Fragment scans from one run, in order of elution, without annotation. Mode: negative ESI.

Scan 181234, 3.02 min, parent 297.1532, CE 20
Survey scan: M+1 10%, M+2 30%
|m/z|интенсивность|
|-----|-----|
|111.0436|11|
|133.9057|38|
|151.9602|3|
|165.9887|2|
|177.1166|2|
|183.0112|100|
|183.0745|2|
|184.0204|39|
|190.9862|5|
|210.7741|3|
|216.8797|3|
|228.9879|12|
|230.0902|3|
|239.8420|2|
|279.7164|5|
|297.1521|64|

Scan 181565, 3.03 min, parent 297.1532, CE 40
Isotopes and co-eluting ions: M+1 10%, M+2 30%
|m/z|интенсивность|
|-----|-----|
|103.1305|3|
|119.0516|41|
|120.1407|2|
|125.0058|2|
|137.9501|2|
|140.9981|26|
|145.9520|8|
|150.1529|3|
|170.0038|12|
|177.7881|3|
|183.0104|100|
|183.0466|3|
|219.9729|3|
|224.2216|2|
|228.9772|17|
|229.9531|2|
|230.1957|2|
|238.8043|3|
|242.0768|15|
|281.1312|2|
|281.3469|3|
|290.9861|4|

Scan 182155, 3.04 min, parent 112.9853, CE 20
|m/z|интенсивность|
|-----|-----|
|109.1655|100|

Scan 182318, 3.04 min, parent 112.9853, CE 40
|m/z|интенсивность|
|-----|-----|
|106.2788|86|
|110.6380|100|

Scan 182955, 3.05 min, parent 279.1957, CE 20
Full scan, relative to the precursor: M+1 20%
|m/z|интенсивность|
|-----|-----|
|103.1164|4|
|121.0264|6|
|130.9244|4|
|141.1454|14|
|152.0502|17|
|155.1045|4|
|156.0038|83|
|194.9804|93|
|195.0092|13|
|209.0966|9|
|209.9214|5|
|210.9998|82|
|215.7496|5|
|217.0743|8|
|218.9843|49|
|222.8389|4|
|228.9896|100|
|236.2965|6|
|248.0854|6|
|248.7907|5|
|258.9983|35|
|259.8192|12|

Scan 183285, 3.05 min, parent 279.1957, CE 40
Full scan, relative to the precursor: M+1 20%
|m/z|интенсивность|
|-----|-----|
|130.8489|7|
|139.9911|9|
|148.0186|100|
|152.9958|37|
|153.0938|7|
|160.1024|6|
|160.9878|7|
|170.2225|9|
|177.2087|36|
|187.1281|7|
|196.0982|6|
|202.1027|7|
|207.8517|11|
|218.9858|71|
|220.2102|10|
|224.1591|9|
|246.7238|9|
|248.0215|6|
|260.2060|8|
|260.8626|10|
|261.0311|7|
|271.3334|6|

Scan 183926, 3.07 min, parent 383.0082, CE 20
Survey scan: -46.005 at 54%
|m/z|интенсивность|
|-----|-----|
|113.8795|16|
|124.8931|28|
|146.1370|12|
|190.9903|64|
|196.9756|11|
|213.0127|27|
|213.9456|21|
|214.0677|13|
|226.0056|11|
|238.9888|39|
|239.9852|59|
|248.9987|97|
|256.9811|100|
|267.0363|16|
|270.9965|51|
|278.9821|39|
|279.0124|61|
|280.1573|29|
|290.8481|9|
|318.8755|10|
|343.0968|10|
|362.9816|69|

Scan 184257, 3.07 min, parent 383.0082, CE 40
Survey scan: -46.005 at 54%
|m/z|интенсивность|
|-----|-----|
|102.1265|7|
|107.9881|7|
|134.8237|7|
|137.1387|6|
|144.0640|7|
|148.0429|25|
|173.0728|9|
|176.9923|100|
|177.0177|81|
|184.9964|16|
|190.9924|65|
|219.9767|34|
|232.9919|39|
|247.1608|6|
|266.9860|84|
|269.0117|29|
|286.0903|6|
|306.3306|5|
|343.8447|25|
|364.3257|8|
|368.8990|8|
|373.9511|6|

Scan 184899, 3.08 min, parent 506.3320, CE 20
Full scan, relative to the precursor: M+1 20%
|m/z|интенсивность|
|-----|-----|
|125.0029|55|
|145.9924|48|
|190.0318|100|
|209.1009|9|
|228.2009|14|
|231.0023|17|
|246.2104|18|
|247.0344|82|
|294.6866|9|
|295.0031|17|
|296.8811|9|
|299.0074|96|
|304.2215|67|
|315.0195|11|
|336.2156|11|
|337.1468|11|
|340.9766|100|
|344.2442|9|
|382.0034|49|
|440.2057|14|
|443.1430|10|
|462.3992|35|

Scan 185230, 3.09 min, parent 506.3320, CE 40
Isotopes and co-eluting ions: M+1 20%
|m/z|интенсивность|
|-----|-----|
|158.0025|58|
|164.9955|32|
|226.9903|100|
|241.0272|16|
|248.9959|51|
|250.9245|16|
|259.9973|46|
|262.1613|9|
|264.0225|24|
|272.9940|33|
|278.9947|48|
|285.0113|89|
|285.9906|23|
|314.9867|23|
|324.9879|45|
|334.0027|62|
|335.8203|7|
|357.0139|31|
|375.8562|8|
|385.9837|19|
|386.9918|15|
|445.1444|15|

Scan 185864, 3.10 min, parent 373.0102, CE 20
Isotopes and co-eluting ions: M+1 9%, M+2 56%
|m/z|интенсивность|
|-----|-----|
|114.1468|5|
|116.9572|5|
|129.0576|47|
|167.8348|5|
|175.1510|8|
|198.8341|9|
|199.0008|6|
|199.2069|6|
|206.9806|22|
|225.8342|5|
|226.9935|100|
|228.9846|80|
|229.0484|9|
|229.8936|13|
|230.2115|5|
|248.9839|23|
|268.9951|52|
|270.7591|5|
|275.0113|24|
|298.7230|12|
|332.9802|64|
|334.2738|7|

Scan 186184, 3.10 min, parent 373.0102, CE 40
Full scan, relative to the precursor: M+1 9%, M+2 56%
|m/z|интенсивность|
|-----|-----|
|115.0776|100|
|115.1258|8|
|128.9944|89|
|137.1549|9|
|139.8760|9|
|152.1364|7|
|174.9440|11|
|181.1258|27|
|186.2256|10|
|191.2313|90|
|193.0078|54|
|210.0346|66|
|228.9906|25|
|247.1225|7|
|252.7950|7|
|277.1580|8|
|283.1387|7|
|307.0715|7|
|311.1807|7|
|323.2612|10|
|352.7202|9|
|365.2355|12|

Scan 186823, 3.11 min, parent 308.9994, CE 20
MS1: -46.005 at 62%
|m/z|интенсивность|
|-----|-----|
|130.9930|80|
|131.0332|6|
|145.0091|64|
|169.0667|7|
|178.0246|7|
|182.9890|33|
|189.0138|51|
|193.1548|36|
|197.8499|8|
|201.0158|64|
|204.9905|38|
|208.9834|83|
|220.9805|76|
|223.7537|20|
|230.0691|7|
|252.9774|10|
|263.2489|18|
|291.1996|6|
|293.7466|17|
|297.3007|100|
|301.7109|7|
|302.7619|11|

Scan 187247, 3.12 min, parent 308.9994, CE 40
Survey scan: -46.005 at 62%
|m/z|интенсивность|
|-----|-----|
|102.9117|11|
|111.0018|31|
|118.0992|5|
|151.9870|27|
|162.1589|4|
|167.1958|6|
|184.9893|16|
|200.9940|100|
|202.1768|6|
|203.2014|4|
|209.0212|35|
|211.7848|7|
|217.8356|5|
|226.8269|6|
|238.2458|5|
|244.9738|4|
|249.8738|15|
|282.2924|5|
|282.7369|5|
|290.9695|7|
|297.8763|11|
|301.3668|7|

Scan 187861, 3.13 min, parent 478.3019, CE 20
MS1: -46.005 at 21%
|m/z|интенсивность|
|-----|-----|
|112.9837|76|
|159.9088|8|
|253.0095|23|
|260.9974|45|
|262.9973|32|
|267.1160|14|
|268.9792|54|
|295.0026|29|
|302.3574|11|
|307.9894|8|
|313.0113|100|
|329.9814|41|
|331.0149|29|
|350.0677|11|
|350.8167|11|
|354.9901|9|
|393.8546|48|
|416.3778|14|
|434.9879|13|
|439.0031|67|
|452.5310|8|
|460.9876|39|

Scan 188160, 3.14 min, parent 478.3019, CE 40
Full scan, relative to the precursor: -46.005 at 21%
|m/z|интенсивность|
|-----|-----|
|112.9836|73|
|119.9312|10|
|183.0368|9|
|193.1530|7|
|198.2504|100|
|208.9106|10|
|211.0013|20|
|215.0251|9|
|217.1376|94|
|241.2391|8|
|241.8873|8|
|275.8568|25|
|277.3027|7|
|299.9807|90|
|302.9867|53|
|318.9963|57|
|321.9124|7|
|363.0859|7|
|363.1190|9|
|407.3817|7|
|471.1418|10|
|474.2106|7|

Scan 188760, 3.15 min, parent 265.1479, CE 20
|m/z|интенсивность|
|-----|-----|
|112.9939|100|
|113.0895|5|
|117.0287|4|
|141.8318|5|
|159.8473|5|
|161.1643|7|
|168.9808|9|
|179.8948|28|
|187.0711|9|
|195.0005|100|
|198.0419|88|
|200.0181|4|
|206.9204|6|
|213.8192|4|
|221.1037|7|
|221.7503|6|
|227.1150|5|
|229.1156|18|
|244.8378|8|
|244.8596|6|
|258.0513|10|
|258.9793|7|

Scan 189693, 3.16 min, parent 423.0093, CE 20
|m/z|интенсивность|
|-----|-----|
|144.0473|7|
|190.0120|23|
|198.8733|5|
|206.9867|46|
|214.0168|5|
|222.7813|6|
|231.0327|36|
|250.9926|29|
|270.9979|10|
|274.1435|9|
|278.9849|100|
|280.9738|6|
|307.3411|6|
|343.2000|6|
|344.8896|7|
|355.1534|16|
|358.9912|17|
|361.7660|7|
|363.0260|28|
|369.7676|7|
|376.8612|6|
|418.4733|6|

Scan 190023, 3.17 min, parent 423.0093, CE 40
|m/z|интенсивность|
|-----|-----|
|103.1402|6|
|122.0536|6|
|134.0256|10|
|147.0054|100|
|156.8377|31|
|157.1031|7|
|209.1928|6|
|210.9983|43|
|214.1694|11|
|233.2919|18|
|266.2868|6|
|274.7444|8|
|288.1767|6|
|288.8018|12|
|296.2524|8|
|303.2891|7|
|328.1176|9|
|329.8643|10|
|364.6842|12|
|385.6522|10|
|388.8198|19|
|391.1130|9|

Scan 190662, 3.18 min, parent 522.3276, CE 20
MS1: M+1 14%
|m/z|интенсивность|
|-----|-----|
|111.8775|9|
|119.0343|45|
|139.0753|13|
|146.9891|34|
|175.0145|63|
|195.0029|69|
|226.9920|25|
|227.8243|58|
|234.9815|88|
|272.9948|46|
|284.9803|53|
|305.0057|100|
|310.9538|10|
|314.2737|78|
|334.9941|25|
|337.0131|44|
|342.0096|26|
|358.9713|70|
|398.9557|52|
|422.0194|64|
|476.3255|30|
|502.3202|97|

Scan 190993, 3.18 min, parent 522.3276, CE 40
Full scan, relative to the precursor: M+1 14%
|m/z|интенсивность|
|-----|-----|
|110.0033|58|
|111.0046|64|
|183.2227|84|
|188.0157|15|
|197.0000|39|
|205.0045|54|
|219.0355|25|
|252.9920|39|
|260.7615|16|
|264.9919|100|
|274.9953|80|
|282.2400|42|
|283.2345|20|
|318.9761|12|
|341.6752|10|
|345.0122|22|
|354.9768|27|
|355.9956|100|
|488.0208|13|
|505.6889|34|
|510.7918|11|
|515.6677|20|

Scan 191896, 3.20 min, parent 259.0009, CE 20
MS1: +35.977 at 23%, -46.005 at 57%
|m/z|интенсивность|
|-----|-----|
|109.9771|9|
|117.9368|5|
|125.0369|5|
|137.8807|9|
|139.1163|9|
|152.9955|100|
|153.0379|10|
|158.8219|6|
|168.9853|9|
|173.9979|9|
|174.1264|5|
|175.0474|5|
|181.2067|6|
|186.9189|6|
|211.1680|19|
|215.2657|95|
|215.9080|5|
|216.9770|6|
|218.9852|83|
|228.2691|9|
|244.2343|7|
|249.8683|8|

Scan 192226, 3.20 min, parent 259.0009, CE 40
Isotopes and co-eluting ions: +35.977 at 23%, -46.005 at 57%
|m/z|интенсивность|
|-----|-----|
|104.0186|4|
|110.1459|100|
|112.0755|7|
|122.0844|6|
|125.0200|37|
|154.8864|5|
|163.1077|4|
|165.9260|3|
|168.9356|5|
|170.8434|3|
|175.9848|6|
|182.1255|3|
|191.1156|4|
|192.9180|4|
|194.2380|6|
|205.8116|26|
|223.9457|4|
|231.2255|3|
|232.7452|5|
|237.2487|3|
|240.2840|4|
|246.0034|7|

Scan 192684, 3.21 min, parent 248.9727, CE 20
|m/z|интенсивность|
|-----|-----|
|139.9335|2|
|141.0342|40|
|141.0586|2|
|156.9158|1|
|199.2412|2|
|222.9616|1|
|248.9716|100|

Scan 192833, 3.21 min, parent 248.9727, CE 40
|m/z|интенсивность|
|-----|-----|
|132.1286|33|
|185.7751|100|
|187.2233|54|
|203.2050|62|
|206.2059|54|
|233.1512|43|
|246.2215|40|

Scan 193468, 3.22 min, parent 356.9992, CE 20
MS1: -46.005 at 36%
|m/z|интенсивность|
|-----|-----|
|116.9977|43|
|128.9962|38|
|151.9899|31|
|158.9886|44|
|178.8280|8|
|182.9809|29|
|183.1874|6|
|188.9971|29|
|189.0115|13|
|189.0803|20|
|189.1931|12|
|196.0836|8|
|202.9890|37|
|218.9849|55|
|246.0088|6|
|251.2499|6|
|268.9816|61|
|269.0042|69|
|284.0886|7|
|284.2644|6|
|306.0381|7|
|316.9924|100|

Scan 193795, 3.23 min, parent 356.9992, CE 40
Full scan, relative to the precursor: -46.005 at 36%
|m/z|интенсивность|
|-----|-----|
|103.0246|13|
|120.0607|12|
|121.9261|10|
|126.0302|9|
|150.8053|9|
|157.0378|9|
|164.9958|14|
|180.9871|26|
|182.0455|13|
|199.0057|100|
|204.9864|32|
|242.9864|67|
|254.0680|12|
|263.0290|14|
|266.9851|30|
|267.8209|39|
|276.9849|47|
|290.9091|18|
|306.7075|9|
|329.0251|9|
|340.7632|9|
|348.4109|12|

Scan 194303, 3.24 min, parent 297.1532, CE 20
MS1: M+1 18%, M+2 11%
|m/z|интенсивность|
|-----|-----|
|103.0211|5|
|108.9883|46|
|140.9963|61|
|141.9312|12|
|161.0016|33|
|176.0770|2|
|183.0117|100|
|183.0512|3|
|183.9788|3|
|184.0190|20|
|185.8322|7|
|195.0043|8|
|197.0236|7|
|198.0701|4|
|208.9820|50|
|209.0316|4|
|226.0621|19|
|229.9910|33|
|250.8166|5|
|251.2057|2|
|269.2052|3|
|297.1496|98|

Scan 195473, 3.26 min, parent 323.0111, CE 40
|m/z|интенсивность|
|-----|-----|
|104.1427|8|
|111.8738|7|
|125.1297|6|
|134.9933|5|
|135.9402|4|
|141.8525|7|
|145.9954|57|
|155.8766|6|
|162.0925|8|
|178.9864|100|
|194.0394|9|
|233.0000|11|
|257.0024|7|
|276.1910|7|
|281.8253|18|
|285.2089|10|
|291.9458|24|
|293.0358|9|
|301.9698|34|
|307.7374|6|
|315.1429|7|
|320.9401|9|

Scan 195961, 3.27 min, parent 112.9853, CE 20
|m/z|интенсивность|
|-----|-----|
|108.1689|78|
|108.4178|100|

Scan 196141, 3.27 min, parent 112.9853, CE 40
|m/z|интенсивность|
|-----|-----|
|105.8814|39|
|108.6791|21|
|110.2223|100|
|111.0443|39|

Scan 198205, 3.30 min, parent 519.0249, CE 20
|m/z|интенсивность|
|-----|-----|
|112.9859|43|
|125.0637|42|
|194.0241|35|
|197.8923|63|
|254.9886|49|
|283.2150|41|
|294.9984|100|
|304.9985|51|
|314.9908|46|
|324.0193|94|
|353.0050|88|
|354.9951|92|
|370.9734|66|
|372.9901|36|
|376.9950|48|
|378.9972|58|
|395.0071|45|
|396.9885|41|
|401.0151|38|
|459.0627|43|
|478.9703|72|
|481.0054|48|

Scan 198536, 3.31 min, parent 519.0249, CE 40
|m/z|интенсивность|
|-----|-----|
|112.9846|43|
|115.0363|9|
|166.9487|7|
|168.9892|11|
|170.9832|26|
|216.9798|33|
|226.1519|9|
|226.2304|6|
|237.0283|39|
|252.9887|18|
|267.9813|48|
|268.9810|40|
|284.9966|23|
|298.0007|15|
|302.9833|53|
|305.0016|35|
|314.9846|100|
|330.9973|23|
|334.9908|11|
|346.9948|15|
|390.9814|50|
|410.5007|6|

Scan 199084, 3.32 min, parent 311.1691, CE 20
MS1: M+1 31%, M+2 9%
|m/z|интенсивность|
|-----|-----|
|135.1065|2|
|150.8095|2|
|157.9103|3|
|175.0451|4|
|178.1777|3|
|183.0115|100|
|184.0208|62|
|184.0731|2|
|187.1805|7|
|197.0253|31|
|213.0668|2|
|231.1303|4|
|233.0919|17|
|249.9012|5|
|265.1429|11|
|282.7482|7|
|291.3359|3|
|298.6848|2|
|300.9263|3|
|301.1247|2|
|304.9079|3|
|308.3271|2|

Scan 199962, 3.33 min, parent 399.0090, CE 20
|m/z|интенсивность|
|-----|-----|
|112.9844|72|
|121.0226|7|
|122.0358|59|
|174.0536|9|
|182.9937|11|
|195.7873|20|
|220.9866|35|
|234.9832|11|
|243.0946|12|
|254.9832|8|
|270.2673|8|
|270.9994|13|
|275.0123|53|
|276.9857|48|
|295.8098|12|
|301.2099|15|
|310.9754|17|
|311.8495|7|
|318.9780|49|
|333.0668|21|
|358.9785|61|
|381.1939|100|

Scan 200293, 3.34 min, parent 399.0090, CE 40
|m/z|интенсивность|
|-----|-----|
|102.9999|9|
|104.9930|100|
|113.9092|9|
|140.9926|69|
|143.0351|23|
|152.0944|75|
|153.9079|7|
|178.9875|57|
|190.1460|7|
|196.9538|8|
|210.2495|8|
|218.8554|7|
|233.0009|79|
|235.0016|81|
|241.0031|30|
|268.9831|57|
|309.9830|36|
|313.7065|7|
|316.0323|8|
|335.3680|8|
|345.7488|9|
|374.1125|8|

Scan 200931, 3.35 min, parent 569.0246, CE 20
|m/z|интенсивность|
|-----|-----|
|113.0696|63|
|132.9880|69|
|192.0381|46|
|204.9869|52|
|219.0431|40|
|253.9861|62|
|271.9966|57|
|273.9839|72|
|274.9784|42|
|277.0049|63|
|285.0102|62|
|315.0462|73|
|345.0155|61|
|365.0189|83|
|397.0169|55|
|401.0346|100|
|404.9886|74|
|416.9936|51|
|422.5161|55|
|424.9996|67|
|428.9877|63|
|445.0044|90|

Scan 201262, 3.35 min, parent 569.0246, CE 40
|m/z|интенсивность|
|-----|-----|
|104.9923|25|
|170.9850|70|
|179.0683|27|
|216.9876|33|
|241.2827|46|
|250.9695|20|
|263.0124|34|
|269.0037|60|
|271.0130|100|
|275.9854|56|
|276.9848|33|
|304.9934|53|
|310.0813|20|
|313.1338|53|
|317.0023|35|
|326.9849|39|
|335.6673|28|
|342.9803|30|
|362.9847|75|
|364.9818|92|
|370.9934|31|
|380.8865|46|

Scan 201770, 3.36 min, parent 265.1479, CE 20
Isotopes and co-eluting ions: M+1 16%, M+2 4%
|m/z|интенсивность|
|-----|-----|
|109.0639|4|
|112.9502|3|
|117.9746|3|
|135.1136|3|
|139.8184|3|
|158.0152|12|
|169.0138|31|
|178.2102|3|
|195.8451|14|
|198.2022|4|
|200.9822|3|
|201.0118|3|
|204.0535|4|
|204.9908|100|
|210.0730|5|
|227.0652|3|
|231.7809|3|
|232.0457|7|
|241.1525|4|
|259.3039|3|

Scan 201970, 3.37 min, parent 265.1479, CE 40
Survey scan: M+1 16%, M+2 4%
|m/z|интенсивность|
|-----|-----|
|100.8727|49|
|105.9064|33|
|109.1279|51|
|126.0845|46|
|132.0766|71|
|142.0265|100|
|146.9451|71|
|177.8669|60|
|184.1250|33|
|197.8695|28|
|214.9639|82|
|218.1976|27|
|226.1049|82|
|239.7616|33|
|247.8609|49|
|248.8745|39|
|251.8997|45|
|252.7748|28|

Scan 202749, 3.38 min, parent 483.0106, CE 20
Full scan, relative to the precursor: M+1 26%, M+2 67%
|m/z|интенсивность|
|-----|-----|
|154.9889|94|
|211.9870|67|
|216.9156|23|
|245.0019|100|
|252.9861|36|
|283.0125|75|
|284.9912|72|
|288.9919|65|
|290.9788|50|
|318.9754|24|
|319.0156|57|
|330.9999|48|
|338.9877|21|
|339.0210|47|
|342.9956|40|
|346.2406|12|
|356.9981|38|
|359.9917|12|
|379.9778|33|
|402.9868|11|
|432.0305|14|
|443.0049|37|

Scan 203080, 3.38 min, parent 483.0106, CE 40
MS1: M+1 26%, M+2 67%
|m/z|интенсивность|
|-----|-----|
|183.0051|80|
|197.9980|78|
|206.8258|37|
|224.9969|83|
|226.9917|43|
|231.2308|11|
|247.0150|63|
|249.0118|11|
|250.9912|48|
|258.9966|53|
|268.9799|100|
|275.1936|11|
|284.9814|21|
|290.9882|33|
|291.0088|79|
|296.7075|8|
|303.0114|26|
|322.2431|10|
|326.9284|9|
|360.9886|35|
|371.4543|8|
|417.0719|19|

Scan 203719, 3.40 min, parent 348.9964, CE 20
|m/z|интенсивность|
|-----|-----|
|135.9767|5|
|139.9459|6|
|142.9935|14|
|157.0465|4|
|204.9860|59|
|216.2709|4|
|218.9902|15|
|224.0082|7|
|235.9012|21|
|248.9717|65|
|258.9401|6|
|259.1639|4|
|260.9980|30|
|265.1502|45|
|268.9833|100|
|270.8506|4|
|271.2398|5|
|283.8549|27|
|319.2233|4|
|320.9989|49|
|322.9366|4|
|344.3797|5|

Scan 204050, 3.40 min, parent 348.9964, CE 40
|m/z|интенсивность|
|-----|-----|
|128.1270|13|
|137.9133|25|
|154.9762|15|
|199.9633|11|
|201.0266|12|
|202.9932|100|
|204.9945|9|
|217.9819|6|
|227.7389|7|
|233.9934|13|
|234.2827|33|
|236.2590|9|
|238.1278|8|
|240.9892|8|
|247.1389|7|
|269.0628|12|
|270.7076|6|
|274.2197|7|
|280.1119|8|
|304.1556|8|
|314.2290|53|
|336.3812|6|

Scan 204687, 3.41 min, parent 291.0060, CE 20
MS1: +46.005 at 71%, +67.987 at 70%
|m/z|интенсивность|
|-----|-----|
|113.8398|57|
|121.1259|8|
|130.9904|66|
|146.9029|16|
|158.8730|11|
|166.9884|77|
|167.0116|8|
|186.9962|100|
|203.1420|8|
|209.7923|54|
|210.9984|61|
|211.1326|7|
|223.0053|18|
|231.0091|36|
|231.2360|7|
|234.0466|8|
|239.3042|8|
|250.9955|80|
|265.8955|6|
|270.9938|20|
|282.3508|6|
|287.9366|15|

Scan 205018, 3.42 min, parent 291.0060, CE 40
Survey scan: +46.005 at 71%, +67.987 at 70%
|m/z|интенсивность|
|-----|-----|
|131.0731|65|
|131.1751|47|
|136.8701|47|
|141.1453|55|
|158.0849|59|
|159.8693|51|
|162.9923|68|
|176.9731|59|
|196.2346|76|
|199.0842|76|
|200.9034|59|
|202.0896|85|
|228.1063|68|
|251.2661|51|
|257.9899|85|
|269.9061|100|
|271.2513|51|
|275.8168|68|
|280.7932|64|
|284.8685|64|
|287.9162|89|
|288.9377|72|

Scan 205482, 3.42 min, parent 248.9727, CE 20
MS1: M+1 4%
|m/z|интенсивность|
|-----|-----|
|105.1029|3|
|118.9968|15|
|160.9702|1|
|187.9612|2|
|195.1646|1|
|204.9904|44|
|205.0791|2|
|228.9893|10|
|242.0654|1|
|242.9808|1|
|248.9731|100|

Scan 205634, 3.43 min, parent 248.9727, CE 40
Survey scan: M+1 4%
|m/z|интенсивность|
|-----|-----|
|157.0901|50|
|191.8084|36|
|191.8958|38|
|205.0642|100|
|219.8750|43|

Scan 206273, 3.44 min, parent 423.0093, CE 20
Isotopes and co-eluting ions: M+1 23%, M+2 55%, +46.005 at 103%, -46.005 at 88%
|m/z|интенсивность|
|-----|-----|
|119.0686|5|
|135.9436|7|
|175.1832|5|
|182.9815|23|
|198.9812|37|
|210.9930|46|
|223.0933|9|
|256.9987|51|
|268.9657|6|
|278.9684|42|
|278.9843|27|
|282.7482|5|
|292.9826|26|
|296.6837|5|
|298.9933|100|
|322.0073|48|
|332.9735|30|
|339.0011|30|
|340.2757|5|
|342.9881|13|
|343.2515|5|
|376.3080|5|

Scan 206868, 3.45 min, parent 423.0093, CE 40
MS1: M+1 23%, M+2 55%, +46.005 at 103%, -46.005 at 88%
|m/z|интенсивность|
|-----|-----|
|111.9474|8|
|176.9955|33|
|183.9877|83|
|195.0100|53|
|195.0383|9|
|228.9719|36|
|231.0027|66|
|239.8585|10|
|247.0010|67|
|255.0029|100|
|256.9807|16|
|278.9896|71|
|292.9398|27|
|293.2124|8|
|293.8617|11|
|297.3545|8|
|302.9781|57|
|306.0320|14|
|310.3411|10|
|314.9821|14|
|394.8416|10|
|402.0657|23|

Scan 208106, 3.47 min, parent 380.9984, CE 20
|m/z|интенсивность|
|-----|-----|
|109.0672|90|
|136.9067|12|
|147.0211|39|
|163.0773|48|
|163.8812|15|
|201.9149|13|
|214.9944|100|
|222.9808|41|
|227.9803|13|
|230.7552|12|
|232.8248|12|
|240.0039|15|
|261.0146|59|
|270.9877|67|
|275.0035|70|
|293.8514|27|
|300.9861|59|
|310.8799|34|
|359.3667|80|
|361.0088|62|
|361.9076|24|
|375.8832|16|

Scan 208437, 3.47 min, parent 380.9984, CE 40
|m/z|интенсивность|
|-----|-----|
|100.9216|11|
|132.9972|6|
|140.0364|8|
|142.8605|10|
|142.9897|55|
|144.0811|6|
|162.8370|6|
|190.1605|6|
|223.2023|6|
|243.3061|6|
|262.8148|9|
|280.0654|7|
|290.9845|24|
|292.9821|100|
|293.2144|71|
|303.2286|8|
|321.2703|7|
|322.9939|42|
|323.3675|15|
|338.0667|6|
|339.7115|10|
|363.0409|6|

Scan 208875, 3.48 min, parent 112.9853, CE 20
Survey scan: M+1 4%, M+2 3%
|m/z|интенсивность|
|-----|-----|
|107.5334|100|

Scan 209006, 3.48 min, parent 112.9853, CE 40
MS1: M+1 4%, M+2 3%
|m/z|интенсивность|
|-----|-----|
|100.0051|100|
|100.7645|58|
|101.0090|50|
|101.6914|42|

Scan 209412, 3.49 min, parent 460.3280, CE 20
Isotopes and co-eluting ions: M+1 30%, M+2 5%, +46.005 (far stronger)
|m/z|интенсивность|
|-----|-----|
|122.9232|10|
|157.0252|35|
|174.8934|10|
|225.9481|4|
|294.0129|44|
|313.0023|44|
|331.7159|4|
|346.8179|5|
|359.3525|9|
|360.0189|100|
|368.7989|4|
|382.9824|74|
|388.8610|20|

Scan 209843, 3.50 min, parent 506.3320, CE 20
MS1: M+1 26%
|m/z|интенсивность|
|-----|-----|
|112.9539|31|
|113.0456|69|
|161.0592|100|
|161.1070|3|

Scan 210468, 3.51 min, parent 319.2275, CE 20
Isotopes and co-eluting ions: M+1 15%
|m/z|интенсивность|
|-----|-----|
|109.1147|5|
|117.1566|8|
|118.9448|43|
|124.8853|7|
|136.0901|7|
|141.9980|100|
|142.0223|7|
|160.1507|11|
|183.0227|7|
|197.9519|8|
|200.8886|7|
|204.9901|63|
|215.2036|5|
|216.2044|6|
|230.9824|21|
|233.0105|9|
|250.9521|10|
|254.9839|69|
|274.2255|6|
|283.0542|14|
|296.7912|5|
|319.2255|51|

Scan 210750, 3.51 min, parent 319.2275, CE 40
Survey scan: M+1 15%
|m/z|интенсивность|
|-----|-----|
|106.9969|5|
|107.0185|3|
|115.1333|6|
|130.9922|43|
|157.0160|4|
|171.0480|6|
|177.9411|5|
|179.1629|3|
|183.9316|3|
|193.0157|100|
|195.1257|4|
|202.1512|5|
|215.9131|4|
|221.7676|4|
|230.9826|87|
|231.7444|3|
|233.2706|5|
|248.2728|3|
|283.3273|3|
|287.2208|11|
|287.2502|100|
|303.3012|6|

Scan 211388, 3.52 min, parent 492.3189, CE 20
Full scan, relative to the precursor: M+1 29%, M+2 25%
|m/z|интенсивность|
|-----|-----|
|127.0752|61|
|141.1825|19|
|178.9961|35|
|186.9952|75|
|202.9930|81|
|226.9843|16|
|232.9848|35|
|233.9997|55|
|247.0025|71|
|295.2302|51|
|327.0006|94|
|329.0600|72|
|329.1449|13|
|331.9828|64|
|353.0210|51|
|363.0461|15|
|365.0168|25|
|373.8234|13|
|385.0107|61|
|405.0134|39|
|408.1349|100|
|473.0647|99|

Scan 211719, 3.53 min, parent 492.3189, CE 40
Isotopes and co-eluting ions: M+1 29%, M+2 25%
|m/z|интенсивность|
|-----|-----|
|111.0057|72|
|123.0494|7|
|128.0089|7|
|139.0722|100|
|143.1474|9|
|178.9891|27|
|188.9923|9|
|206.9905|33|
|234.9943|47|
|240.8017|10|
|240.9904|70|
|280.9816|54|
|281.9714|79|
|286.9895|75|
|289.0088|14|
|301.0154|39|
|315.7578|9|
|317.3873|12|
|375.3849|21|
|384.9302|48|
|471.5267|8|
|482.8350|7|

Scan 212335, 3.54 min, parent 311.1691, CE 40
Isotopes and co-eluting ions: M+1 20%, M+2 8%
|m/z|интенсивность|
|-----|-----|
|119.0499|11|
|140.9967|6|
|183.0129|100|
|183.0794|2|
|197.0258|15|
|202.9914|9|
|225.0605|7|

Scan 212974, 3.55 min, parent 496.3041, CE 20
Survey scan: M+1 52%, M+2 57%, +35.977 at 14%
|m/z|интенсивность|
|-----|-----|
|106.0644|28|
|188.9995|28|
|219.0452|25|
|221.0004|62|
|247.0898|56|
|250.9901|36|
|251.0261|63|
|256.0863|97|
|283.0238|70|
|284.9904|29|
|288.3293|26|
|293.9888|25|
|326.0123|62|
|328.9864|60|
|330.9758|43|
|332.9925|100|
|337.0093|31|
|357.0137|94|
|372.9875|33|
|377.0013|45|
|456.9656|81|
|496.2988|29|

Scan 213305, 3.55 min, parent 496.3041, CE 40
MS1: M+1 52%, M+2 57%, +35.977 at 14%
|m/z|интенсивность|
|-----|-----|
|109.0643|62|
|128.9959|72|
|136.0390|97|
|144.9768|42|
|204.9903|76|
|226.9939|36|
|232.9788|43|
|246.9809|36|
|253.9863|59|
|255.0035|100|
|264.9883|96|
|273.0154|64|
|284.9929|62|
|303.9896|34|
|307.9814|19|
|310.0034|66|
|316.9692|22|
|322.9927|44|
|330.9876|54|
|333.0474|48|
|339.9787|44|
|354.9919|28|

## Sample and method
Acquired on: Agilent 6560 Ion Mobility
Run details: run type: pooled QC; method: negative mode, DDA, reversed phase lipidomics; chromatography: Reversed phase; Thermo Hypersil GOLD aQ (100 x 2.1mm,1.9um); material: Kidney
Data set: Hypertonic stress promotes intracellular lipid accumulation via glutamine anaplerosis
